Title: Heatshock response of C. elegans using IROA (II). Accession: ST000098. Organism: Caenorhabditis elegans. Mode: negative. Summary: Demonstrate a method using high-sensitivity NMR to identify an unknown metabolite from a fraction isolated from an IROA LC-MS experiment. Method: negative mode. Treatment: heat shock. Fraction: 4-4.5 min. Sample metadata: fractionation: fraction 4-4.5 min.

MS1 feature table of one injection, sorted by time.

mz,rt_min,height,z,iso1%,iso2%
164.956,4.78,3.0e5,-,-,-
178.977,4.78,2.2e5,-,-,-
146.923,4.78,7.4e4,-,-,-
269.102,4.78,3.5e4,-,-,-
139.040,4.80,8.8e4,-,-,-
197.902,4.80,3.9e4,-,-,-
167.065,4.80,3.9e4,-,-,-
268.953,4.80,2.2e4,-,-,-
225.074,4.82,2.9e5,-,-,-
271.165,4.82,9.4e4,-,-,-
371.900,4.82,5.4e4,-,-,-
172.957,4.82,2.9e4,-,-,-
436.877,4.82,2.4e4,-,-,-
352.100,4.84,1.5e5,-,-,-
341.063,4.84,1.5e5,-,-,-
232.914,4.84,1.1e5,-,-,-
179.936,4.84,9.5e4,-,-,-
288.935,4.84,8.2e4,-,-,-
183.927,4.84,6.6e4,-,-,-
321.888,4.84,2.8e4,-,-,-
242.930,4.84,2.4e4,-,-,-
229.144,4.84,2.3e4,-,-,-
309.111,4.86,3.0e5,-,-,-
181.014,4.86,2.3e5,-,-,-
188.067,4.86,9.1e4,-,-,-
307.855,4.86,5.8e4,-,-,-
238.931,4.86,5.3e4,-,-,-
344.098,4.86,4.8e4,-,-,-
163.941,4.86,4.4e4,-,-,-
243.134,4.86,4.3e4,-,-,-
111.009,4.86,4.3e4,-,-,-
170.082,4.86,3.8e4,-,-,-
239.902,4.86,3.6e4,-,-,-
169.877,4.86,3.3e4,-,-,-
508.874,4.86,3.1e4,-,-,-
95.025,4.86,2.7e4,-,-,-
258.915,4.88,6.3e5,-,-,-
151.040,4.88,3.0e5,-,-,-
394.889,4.88,1.5e5,-,-,-
388.872,4.88,1.3e5,-,-,-
166.924,4.88,1.2e5,-,-,-
378.058,4.88,1.1e5,-,-,-
390.099,4.88,7.5e4,-,-,-
191.928,4.88,7.2e4,-,-,-
110.984,4.88,6.8e4,-,-,-
207.050,4.88,6.2e4,-,-,-
248.909,4.88,5.2e4,-,-,-
174.984,4.88,5.1e4,-,-,-
318.141,4.88,4.8e4,-,-,-
291.883,4.88,4.4e4,-,-,-
108.921,4.88,3.7e4,-,-,-
504.586,4.88,3.1e4,-,-,-
172.830,4.88,2.7e4,-,-,-
194.103,4.88,2.6e4,-,-,-
304.913,4.90,6.2e5,-,-,-
126.979,4.90,4.4e5,-,-,-
320.885,4.90,3.4e5,-,-,-
326.902,4.90,3.1e5,-,-,-
181.931,4.90,1.1e5,-,-,-
226.927,4.90,9.2e4,-,-,-
201.932,4.90,5.1e4,-,-,-
170.045,4.90,4.0e4,-,-,-
339.884,4.90,3.9e4,-,-,-
324.923,4.90,3.7e4,-,-,-
514.891,4.90,3.3e4,-,-,-
273.097,4.90,3.1e4,-,-,-
159.893,4.90,3.0e4,-,-,-
359.870,4.90,2.9e4,-,-,-
153.030,4.90,2.8e4,-,-,-
284.931,4.90,2.4e4,-,-,-
112.988,4.92,3.6e5,-,-,-
112.974,4.92,1.2e5,-,-,-
174.933,4.92,8.4e4,-,-,-
155.035,4.92,7.3e4,-,-,-
184.915,4.92,6.5e4,-,-,-
174.978,4.92,6.3e4,-,-,-
90.028,4.92,6.2e4,-,-,-
365.883,4.92,5.0e4,-,-,-
153.981,4.92,2.7e4,-,-,-
308.906,4.92,2.7e4,-,-,-
247.081,4.92,2.6e4,-,-,-
119.053,4.92,2.5e4,-,-,-
102.957,4.94,3.9e5,-,-,-
217.071,4.94,1.4e5,-,-,-
146.024,4.94,3.0e4,-,-,-
218.981,4.94,2.6e4,-,-,-
242.955,4.94,2.4e4,-,-,-
462.877,4.94,2.3e4,-,-,-
314.923,4.94,2.3e4,-,-,-
176.064,4.96,3.6e5,-,-,-
180.077,4.96,2.6e5,-,-,-
181.081,4.96,2.6e5,-,-,-
243.048,4.96,9.9e4,-,-,-
130.965,4.96,9.0e4,-,-,-
191.946,4.96,8.2e4,-,-,-
170.944,4.96,4.9e4,-,-,-
111.009,4.96,4.2e4,-,-,-
191.107,4.96,3.8e4,-,-,-
148.942,4.96,3.1e4,-,-,-
147.045,4.96,2.9e4,-,-,-
110.025,4.98,3.4e5,-,-,-
205.071,4.98,2.0e5,-,-,-
115.041,4.98,9.0e4,-,-,-
83.025,4.98,7.8e4,-,-,-
476.208,4.98,5.3e4,-,-,-
474.202,4.98,5.2e4,-,-,-
202.071,4.98,3.8e4,-,-,-
414.649,4.98,3.0e4,-,-,-
309.111,5.00,4.7e5,-,-,-
310.115,5.00,2.3e5,1,30,-
469.184,5.00,1.3e5,-,-,-
320.148,5.00,9.3e4,-,-,-
475.205,5.00,8.6e4,-,-,-
319.145,5.00,8.2e4,-,-,-
114.038,5.00,6.5e4,-,-,-
130.992,5.00,4.1e4,-,-,-
259.918,5.00,3.4e4,-,-,-
235.019,5.02,4.4e5,-,-,-
229.002,5.02,2.6e5,-,-,-
296.989,5.02,1.9e5,-,-,-
101.061,5.02,1.8e5,-,-,-
244.974,5.02,1.4e5,-,-,-
144.047,5.02,1.3e5,-,-,-
194.988,5.02,7.7e4,-,-,-
256.920,5.02,5.3e4,-,-,-
252.902,5.02,4.1e4,-,-,-
138.030,5.02,3.6e4,-,-,-
154.996,5.02,3.0e4,-,-,-
112.999,5.04,1.7e5,-,-,-
148.949,5.04,3.2e4,-,-,-
159.981,5.04,2.9e4,-,-,-
119.947,5.04,2.3e4,-,-,-
135.075,5.06,3.3e5,-,-,-
134.072,5.06,1.2e5,-,-,-
130.059,5.06,1.1e5,-,-,-
130.062,5.06,9.8e4,-,-,-
362.873,5.06,7.4e4,-,-,-
303.912,5.06,5.8e4,-,-,-
112.015,5.06,3.3e4,-,-,-
118.926,5.06,3.1e4,-,-,-
112.982,5.07,1.6e5,-,-,-
440.887,5.07,1.0e5,-,-,-
194.966,5.07,6.1e4,-,-,-
278.139,5.07,3.9e4,-,-,-
148.051,5.07,3.2e4,-,-,-
318.890,5.07,3.0e4,-,-,-
110.921,5.07,2.7e4,-,-,-
226.965,5.09,1.9e5,-,-,-
174.948,5.09,1.3e5,-,-,-
203.055,5.09,1.3e5,-,-,-
113.002,5.09,1.1e5,-,-,-
414.888,5.09,8.1e4,-,-,-
155.977,5.09,5.8e4,-,-,-
225.037,5.09,4.4e4,-,-,-
261.097,5.09,3.9e4,-,-,-
97.012,5.09,2.7e4,-,-,-
434.871,5.09,2.4e4,-,-,-
138.027,5.11,6.0e5,-,-,-
144.047,5.11,5.0e5,-,-,-
143.044,5.11,2.0e5,-,-,-
113.002,5.11,9.3e4,-,-,-
174.979,5.11,7.1e4,-,-,-
91.013,5.11,6.5e4,-,-,-
300.901,5.11,6.0e4,-,-,-
232.931,5.11,3.7e4,-,-,-
352.918,5.11,2.5e4,-,-,-
271.118,5.11,2.3e4,-,-,-
189.076,5.13,1.5e5,-,-,-
256.936,5.13,9.2e4,-,-,-
147.942,5.13,5.9e4,-,-,-
336.857,5.13,4.4e4,-,-,-
236.929,5.13,3.9e4,-,-,-
170.046,5.15,1.8e5,-,-,-
162.019,5.15,1.7e5,-,-,-
174.949,5.15,1.3e5,-,-,-
113.001,5.15,9.8e4,-,-,-
111.009,5.15,4.5e4,-,-,-
285.908,5.15,3.2e4,-,-,-
508.874,5.15,3.1e4,-,-,-
122.036,5.15,2.5e4,-,-,-
244.939,5.15,2.5e4,-,-,-
187.080,5.15,2.2e4,-,-,-
171.066,5.17,6.4e5,-,-,-
239.054,5.17,8.8e4,-,-,-
174.926,5.17,4.9e4,-,-,-
174.986,5.17,4.1e4,-,-,-
258.932,5.17,3.3e4,-,-,-
155.874,5.17,2.9e4,-,-,-
243.018,5.19,6.0e5,-,-,-
311.005,5.19,3.0e5,-,-,-
227.053,5.19,2.0e5,-,-,-
124.983,5.19,8.5e4,-,-,-
142.050,5.19,3.6e4,-,-,-
91.015,5.19,3.6e4,-,-,-
142.896,5.19,2.7e4,-,-,-
228.963,5.21,3.4e4,-,-,-
139.076,5.21,2.9e4,-,-,-
137.942,5.21,2.2e4,-,-,-
136.872,5.23,1.5e5,-,-,-
172.867,5.23,1.3e5,-,-,-
